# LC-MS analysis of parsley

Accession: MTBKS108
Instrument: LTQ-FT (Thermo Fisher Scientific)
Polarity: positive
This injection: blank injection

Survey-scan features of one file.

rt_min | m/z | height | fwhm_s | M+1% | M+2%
102.69 | 399.1991 | 1.1e4 | 8 | - | -
102.69 | 391.2847 | 8.9e3 | 12 | - | -
102.69 | 518.7133 | 8.5e3 | 110 | - | -
102.69 | 544.4214 | 7.4e3 | 45 | - | -
102.69 | 448.2908 | 7.2e3 | 218 | - | -
102.69 | 127.3372 | 6.3e3 | 29 | - | -
102.69 | 626.4643 | 5.8e3 | 16 | - | -
102.69 | 712.5741 | 5.8e3 | 26 | - | -
102.73 | 356.4663 | 1.0e4 | 35 | - | -
102.73 | 712.6098 | 9.8e3 | 35 | - | -
102.73 | 512.4315 | 7.6e3 | 70 | - | -
102.73 | 566.3178 | 7.5e3 | 118 | - | -
102.73 | 488.3223 | 7.2e3 | 14 | - | -
102.73 | 516.8510 | 6.7e3 | 12 | - | -
102.73 | 594.3496 | 6.5e3 | 31 | - | -
102.76 | 518.3393 | 1.1e4 | 204 | - | -
102.76 | 640.5520 | 1.1e4 | 109 | - | -
102.76 | 1056.2975 | 9.7e3 | 55 | - | -
102.76 | 381.0529 | 9.6e3 | 27 | - | -
102.76 | 425.0203 | 9.3e3 | 14 | - | -
102.76 | 514.4103 | 9.1e3 | 12 | - | -
102.76 | 452.2858 | 9.1e3 | 33 | - | -
102.76 | 782.5709 | 8.9e3 | 66 | - | -
102.76 | 640.5878 | 8.7e3 | 33 | - | -
102.76 | 420.2231 | 8.7e3 | 70 | - | -
102.76 | 620.3640 | 8.1e3 | 20 | - | -
102.76 | 460.2543 | 8.1e3 | 26 | - | -
102.76 | 608.3646 | 8.1e3 | 32 | - | -
102.76 | 362.2175 | 7.0e3 | 72 | - | -
102.76 | 618.4217 | 6.8e3 | 20 | - | -
102.76 | 610.3444 | 6.5e3 | 76 | - | -
102.76 | 714.5171 | 6.5e3 | 47 | - | -
102.76 | 728.6040 | 6.4e3 | 16 | - | -
102.76 | 450.2237 | 6.4e3 | 39 | - | -
102.76 | 474.3062 | 6.3e3 | 39 | - | -
102.76 | 800.6288 | 5.7e3 | 12 | - | -
102.76 | 456.2809 | 5.5e3 | 24 | - | -
102.79 | 434.2752 | 1.0e4 | 196 | - | -
102.79 | 315.7297 | 8.3e3 | 10 | - | -
102.79 | 394.6598 | 8.2e3 | 37 | - | -
102.79 | 474.2702 | 7.2e3 | 31 | - | -
102.79 | 636.3965 | 4.8e3 | 16 | - | -
102.83 | 558.4369 | 1.0e4 | 99 | - | -
102.83 | 642.3704 | 8.6e3 | 29 | - | -
102.83 | 439.2305 | 7.7e3 | 64 | - | -
102.83 | 500.4315 | 7.5e3 | 37 | - | -
102.83 | 408.2594 | 7.1e3 | 39 | - | -
102.83 | 616.5162 | 6.6e3 | 14 | - | -
102.83 | 482.3168 | 5.5e3 | 26 | - | -
102.86 | 598.5415 | 9.6e3 | 162 | - | -
102.86 | 480.8130 | 8.4e3 | 141 | - | -
102.86 | 686.5213 | 8.2e3 | 72 | - | -
102.86 | 584.4528 | 7.5e3 | 31 | - | -
102.86 | 574.4685 | 7.4e3 | 89 | - | -
102.86 | 582.5100 | 7.3e3 | 43 | - | -
102.86 | 418.2439 | 6.4e3 | 77 | - | -
102.86 | 610.5403 | 6.3e3 | 18 | - | -
102.86 | 450.3223 | 5.7e3 | 8 | - | -
102.89 | 446.2753 | 1.0e4 | 107 | - | -
102.89 | 684.5787 | 1.0e4 | 55 | - | -
102.89 | 570.4736 | 9.1e3 | 134 | - | -
102.89 | 522.3278 | 8.3e3 | 47 | - | -
102.89 | 555.2782 | 8.0e3 | 51 | - | -
102.89 | 516.2312 | 8.0e3 | 54 | - | -
102.89 | 647.4226 | 8.0e3 | 20 | - | -
102.89 | 726.4879 | 7.9e3 | 20 | - | -
102.89 | 596.3285 | 7.5e3 | 139 | - | -
102.89 | 530.4057 | 5.8e3 | 33 | - | -
102.89 | 742.6203 | 5.7e3 | 60 | - | -
102.89 | 364.1968 | 5.6e3 | 25 | - | -
102.89 | 618.4580 | 5.5e3 | 41 | - | -
102.89 | 590.3912 | 5.5e3 | 19 | - | -
102.93 | 670.5811 | 1.1e4 | 10 | - | -
102.93 | 626.5362 | 1.1e4 | 168 | - | -
102.93 | 750.9889 | 1.0e4 | 147 | - | -
102.93 | 376.2332 | 9.9e3 | 51 | - | -
102.93 | 612.4839 | 9.8e3 | 138 | - | -
102.93 | 520.2135 | 9.4e3 | 103 | - | -
102.93 | 394.6531 | 8.7e3 | 107 | - | -
102.93 | 425.0117 | 8.4e3 | 29 | - | -
102.93 | 518.0904 | 7.8e3 | 23 | - | -
102.93 | 656.5829 | 7.7e3 | 39 | - | -
102.93 | 672.5784 | 7.6e3 | 23 | - | -
102.93 | 654.5310 | 7.5e3 | 43 | - | -
102.93 | 777.2333 | 7.0e3 | 17 | - | -
102.93 | 582.3486 | 7.0e3 | 101 | - | -
102.93 | 358.2951 | 6.4e3 | 18 | - | -
102.93 | 698.5575 | 6.3e3 | 17 | - | -
102.96 | 530.4422 | 1.1e4 | 61 | - | -
102.96 | 924.2716 | 1.1e4 | 133 | - | -
102.96 | 381.0457 | 1.1e4 | 41 | - | -
102.96 | 477.2306 | 9.0e3 | 21 | - | -
102.96 | 1057.2980 | 8.3e3 | 48 | - | -
102.96 | 613.6923 | 8.2e3 | 133 | - | -
102.96 | 415.1940 | 8.1e3 | 87 | - | -
102.96 | 390.2490 | 7.8e3 | 64 | - | -
102.96 | 457.2047 | 7.1e3 | 15 | - | -
102.96 | 554.3178 | 6.0e3 | 46 | - | -
103.00 | 429.2612 | 1.1e4 | 21 | - | -
103.00 | 334.8537 | 1.1e4 | 42 | - | -
